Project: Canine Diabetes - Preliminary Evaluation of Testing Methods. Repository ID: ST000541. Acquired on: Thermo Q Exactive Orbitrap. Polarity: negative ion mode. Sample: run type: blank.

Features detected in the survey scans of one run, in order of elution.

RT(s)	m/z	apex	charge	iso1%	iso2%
1023	233.0580	9.6e4	-	-	-
1023	185.0347	9.3e4	-	-	-
1023	160.0153	9.2e4	-	-	-
1023	136.0277	9.1e4	-	-	-
1023	235.0738	8.9e4	-	-	-
1023	212.0578	8.7e4	-	-	-
1023	199.0627	8.4e4	-	-	-
1023	208.0505	8.4e4	-	-	-
1023	205.0268	8.2e4	-	-	-
1023	197.0708	8.1e4	-	-	-
1023	186.0545	7.8e4	-	-	-
1023	231.0424	7.8e4	-	-	-
1023	196.0266	7.7e4	-	-	-
1023	209.0468	7.6e4	-	-	-
1023	206.0352	7.3e4	-	-	-
1023	175.0262	7.2e4	-	-	-
1023	217.0269	7.0e4	-	-	-
1023	205.0392	6.8e4	-	-	-
1023	173.0230	6.8e4	-	-	-
1023	216.0314	6.7e4	-	-	-
1023	207.0312	6.6e4	-	-	-
1023	172.0152	6.5e4	-	-	-
1023	194.0598	6.4e4	-	-	-
1023	222.0422	6.4e4	-	-	-
1023	208.0383	6.1e4	-	-	-
1023	193.9425	6.0e4	-	-	-
1023	198.0537	6.0e4	-	-	-
1023	207.0675	5.9e4	-	-	-
1023	208.0265	5.7e4	-	-	-
1023	220.0509	5.7e4	-	-	-
1023	211.0497	5.6e4	-	-	-
1023	96.0200	5.5e4	-	-	-
1023	221.0467	5.5e4	-	-	-
1023	148.0028	5.4e4	-	-	-
1023	147.0558	5.1e4	-	-	-
1023	188.0466	5.0e4	-	-	-
1023	247.0738	5.0e4	-	-	-
1023	234.0659	4.9e4	-	-	-
1023	186.0306	4.8e4	-	-	-
1023	147.0503	4.7e4	-	-	-
1023	222.0656	4.6e4	-	-	-
1023	199.0499	4.5e4	-	-	-
1023	185.0833	4.5e4	-	-	-
1023	225.0532	4.3e4	-	-	-
1023	187.0262	4.2e4	-	-	-
1023	235.0619	4.1e4	-	-	-
1023	226.0736	3.8e4	-	-	-
1023	139.0131	3.6e4	-	-	-
1023	182.0359	1.4e5	-	-	-
1023	171.9337	1.2e5	-	-	-
1023	171.0200	9.9e4	-	-	-
1023	218.0472	9.1e4	-	-	-
1023	177.0207	6.4e4	-	-	-
1023	149.0231	6.4e4	-	-	-
1023	178.0161	6.4e4	-	-	-
1023	197.0826	6.3e4	-	-	-
1023	209.0700	5.6e4	-	-	-
1023	177.0331	5.6e4	-	-	-
1023	161.0231	5.6e4	-	-	-
1023	197.0345	5.4e4	-	-	-
1023	201.0419	5.0e4	-	-	-
1023	199.0264	4.6e4	-	-	-
1023	149.9527	4.0e4	-	-	-
1023	207.0425	1.6e5	-	-	-
1023	205.0518	1.1e5	-	-	-
1023	94.0295	9.2e4	-	-	-
1023	212.9371	4.1e4	-	-	-
1023	182.0601	1.4e5	-	-	-
1023	180.0566	1.0e5	-	-	-
1023	176.0465	6.2e4	-	-	-
1023	230.0472	4.4e4	-	-	-
1023	78.0092	3.9e4	-	-	-
1024	151.0177	1.4e5	-	-	-
1024	222.0783	6.6e4	-	-	-
1024	83.0051	5.8e4	-	-	-
1024	100.0064	5.7e4	-	-	-
1024	191.0239	3.8e4	-	-	-
1024	221.0688	2.5e4	-	-	-
1024	192.0446	1.2e5	-	-	-
1024	164.0133	8.6e4	-	-	-
1024	133.0045	6.7e4	-	-	-
1024	203.0363	6.5e4	-	-	-
1024	188.0340	4.9e4	-	-	-
1024	198.0309	4.7e4	-	-	-
1024	161.0595	2.3e4	-	-	-
1024	148.9448	1.1e5	-	-	-
1024	83.0008	7.8e4	-	-	-
1024	162.0096	5.5e4	-	-	-
1024	190.9285	4.4e4	-	-	-
1024	81.0045	3.6e4	-	-	-
1024	168.9342	4.2e4	-	-	-
1024	146.9386	4.2e4	-	-	-
1024	182.0724	2.8e4	-	-	-
1025	108.9494	1.5e5	-	-	-
1025	202.0285	2.4e4	-	-	-
1025	165.0331	5.8e4	-	-	-
1025	111.9373	4.3e4	-	-	-
1025	152.0380	4.2e4	-	-	-
1025	176.0254	3.8e4	-	-	-
1025	139.9445	2.8e4	-	-	-
1025	164.9396	2.7e4	-	-	-
1025	178.0409	9.6e4	-	-	-
1025	113.9991	7.1e4	-	-	-
1025	153.0458	5.4e4	-	-	-
1025	162.9824	3.9e4	-	-	-
1025	143.9390	3.9e4	-	-	-
1025	136.0067	3.5e4	-	-	-
1025	191.0239	2.4e4	-	-	-
1025	76.0061	1.2e5	-	-	-
1025	93.0454	1.1e5	-	-	-
1025	112.0152	1.0e5	-	-	-
1025	82.0293	9.3e4	-	-	-
1025	122.0122	8.7e4	-	-	-
1025	110.0121	8.7e4	-	-	-
1025	139.0180	8.6e4	-	-	-
1025	109.9419	8.5e4	-	-	-
1025	109.9339	6.1e4	-	-	-
1025	147.0074	5.0e4	-	-	-
1025	190.0284	3.5e4	-	-	-
1025	182.0109	3.1e4	-	-	-
1025	92.0485	2.6e4	-	-	-
1025	110.0078	2.6e4	-	-	-
1025	166.0228	2.6e4	-	-	-
1025	166.9549	6.1e4	-	-	-
1025	145.0044	4.2e4	-	-	-
1025	150.0097	3.9e4	-	-	-
1026	133.9448	1.2e5	-	-	-
1026	129.0098	7.5e4	-	-	-
1026	105.0162	3.3e4	-	-	-
1026	89.9875	2.9e4	-	-	-
1026	167.9501	2.7e4	-	-	-
1026	163.9555	2.5e4	-	-	-
1026	128.0213	8.9e4	-	-	-
1026	114.0309	4.4e4	-	-	-
1026	92.0015	4.0e4	-	-	-
1026	144.0082	3.4e4	-	-	-
1026	112.0192	1.0e5	-	-	-
1026	128.0463	3.3e4	-	-	-
1026	138.0225	2.4e4	-	-	-
1027	149.9397	4.4e4	-	-	-
1027	119.9421	5.2e4	-	-	-
1027	87.0107	3.8e4	-	-	-
1027	138.9367	2.7e4	-	-	-
1027	161.0228	2.5e4	-	-	-
1027	138.9601	2.4e4	-	-	-
1027	140.9395	2.3e4	-	-	-
1027	150.0430	2.3e4	-	-	-
1027	124.0237	2.3e4	-	-	-
1028	123.9367	5.8e4	-	-	-
1028	125.0146	5.3e4	-	-	-
1028	74.0030	1.4e5	-	-	-
1028	88.0188	1.2e5	-	-	-
1028	124.0069	5.4e4	-	-	-
1028	98.0034	5.0e4	-	-	-
1028	135.9369	5.0e4	-	-	-
1028	125.9289	4.6e4	-	-	-
1028	99.9256	4.2e4	-	-	-
1028	139.9554	4.2e4	-	-	-
1028	116.9286	3.8e4	-	-	-
1028	141.9237	3.7e4	-	-	-
1028	147.9604	3.5e4	-	-	-
1028	86.0032	3.2e4	-	-	-
1028	86.0243	2.6e4	-	-	-
1028	124.9444	1.0e5	-	-	-
1028	100.0065	4.9e4	-	-	-
1028	115.9441	3.3e4	-	-	-
1030	115.0513	7.3e4	-	-	-
1032	82.9714	1.0e5	-	-	-
1032	94.0407	6.4e4	-	-	-
1032	100.0037	2.4e4	-	-	-
1032	83.9960	1.1e5	-	-	-
1032	94.0043	6.0e4	-	-	-
1032	109.9995	3.3e4	-	-	-
1032	95.9962	2.7e4	-	-	-
1033	94.0043	4.7e4	-	-	-
1033	91.0033	3.5e4	-	-	-
1035	83.9960	8.0e4	-	-	-
1037	83.9960	8.8e4	-	-	-
1037	93.0202	3.0e4	-	-	-
1045	91.0298	4.1e4	-	-	-
1047	91.0298	3.8e4	-	-	-
